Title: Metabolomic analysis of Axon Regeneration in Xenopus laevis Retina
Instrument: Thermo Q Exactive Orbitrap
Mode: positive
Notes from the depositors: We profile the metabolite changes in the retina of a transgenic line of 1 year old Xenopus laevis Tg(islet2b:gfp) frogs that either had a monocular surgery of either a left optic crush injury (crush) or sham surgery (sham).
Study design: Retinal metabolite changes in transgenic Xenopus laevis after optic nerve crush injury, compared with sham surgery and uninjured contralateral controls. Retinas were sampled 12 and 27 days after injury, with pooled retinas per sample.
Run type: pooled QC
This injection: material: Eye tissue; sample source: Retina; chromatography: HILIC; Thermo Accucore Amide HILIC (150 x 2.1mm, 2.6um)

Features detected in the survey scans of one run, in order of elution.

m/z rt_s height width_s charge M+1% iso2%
79.030 232 1.7e5 115 - - -
172.169 232 9.5e4 5 - - -
85.067 232 7.0e4 7 - - -
296.209 233 2.9e5 4 - - -
77.071 233 1.2e5 116 - - -
153.090 234 4.7e5 6 - - -
550.327 235 1.1e5 10 - - -
500.239 236 1.6e5 7 - - -
269.087 237 7.7e5 23 1 14 -
101.116 237 7.2e5 17 - - -
524.370 237 5.9e5 12 1 31 -
542.286 237 5.2e5 20 1 30 -
468.307 237 4.8e5 15 1 25 -
422.192 237 4.2e5 12 1 17 -
462.223 237 4.1e5 20 1 32 -
502.255 237 3.9e5 20 1 27 -
492.307 237 3.4e5 12 1 23 24
382.161 237 2.9e5 19 - - -
197.114 237 2.2e5 19 - - -
412.208 237 2.2e5 20 - - -
342.130 237 1.7e5 8 - - -
516.306 237 1.5e5 21 - - -
247.209 237 1.5e5 19 - - -
167.117 237 1.5e5 29 - - -
362.252 237 1.2e5 13 - - -
522.374 237 1.2e5 5 - - -
153.053 237 1.1e5 17 - - -
499.347 237 1.0e5 7 - - -
569.365 237 9.9e4 7 - - -
315.263 237 9.9e4 20 - - -
584.333 237 8.3e4 31 - - -
251.161 237 8.3e4 19 - - -
650.393 237 7.4e4 14 - - -
466.291 237 7.4e4 25 - - -
436.208 237 7.1e4 20 - - -
84.058 238 6.9e5 20 - - -
835.601 238 2.2e5 9 - - -
193.083 238 2.1e5 10 - - -
345.310 238 1.0e5 4 - - -
510.354 238 8.8e4 24 - - -
706.536 238 8.3e4 6 - - -
568.308 238 8.0e4 7 - - -
476.239 238 7.7e4 27 - - -
152.107 239 7.1e4 49 - - -
246.206 241 9.6e5 24 - - -
83.063 241 2.1e5 8 - - -
127.086 241 1.2e5 45 - - -
159.112 241 1.1e5 27 - - -
169.083 241 1.1e5 28 - - -
202.175 241 8.8e4 23 - - -
255.162 241 8.1e4 22 - - -
553.379 241 7.3e4 19 - - -
233.174 242 1.7e5 106 - - -
159.157 242 1.7e5 24 - - -
103.095 242 1.4e5 61 - - -
317.279 242 1.1e5 18 - - -
79.042 244 9.7e4 118 - - -
580.407 246 4.0e5 16 - - -
627.394 246 3.1e5 16 1 19 -
552.375 246 2.8e5 15 - - -
210.127 246 8.9e4 8 - - -
602.391 246 7.7e4 17 - - -
554.391 247 3.0e5 14 - - -
615.338 248 9.1e4 23 - - -
546.280 248 8.2e4 8 - - -
206.174 248 7.8e4 20 - - -
120.055 249 3.2e5 118 - - -
85.040 249 8.5e4 94 - - -
626.391 250 9.1e5 16 - - -
295.128 250 5.8e5 14 1 18 -
168.113 250 4.8e5 36 - - -
296.209 250 3.6e5 10 1 19 38
322.240 250 2.6e5 15 - - -
182.128 250 2.5e5 18 - - -
170.128 250 2.3e5 22 - - -
572.297 250 1.9e5 10 1 39 -
195.098 250 1.4e5 8 - - -
532.383 250 1.3e5 19 - - -
581.410 250 1.2e5 15 - - -
600.375 250 1.0e5 20 - - -
473.263 250 9.2e4 23 - - -
176.139 250 8.3e4 12 - - -
172.133 250 7.9e4 68 - - -
178.143 250 7.5e4 13 - - -
128.107 250 7.2e4 61 - - -
86.097 251 9.5e5 28 1 5 -
254.159 251 6.4e5 27 - - -
117.113 251 4.6e5 24 - - -
141.102 251 3.9e5 39 - - -
115.087 251 2.7e5 36 - - -
146.117 251 2.5e5 20 - - -
388.253 251 2.3e5 19 - - -
432.279 251 1.6e5 19 - - -
158.117 251 1.5e5 42 - - -
160.133 251 1.5e5 36 - - -
224.175 251 1.5e5 23 - - -
130.122 251 1.5e5 37 - - -
555.395 251 1.0e5 13 - - -
123.092 251 9.8e4 30 - - -
112.095 251 8.6e4 59 - - -
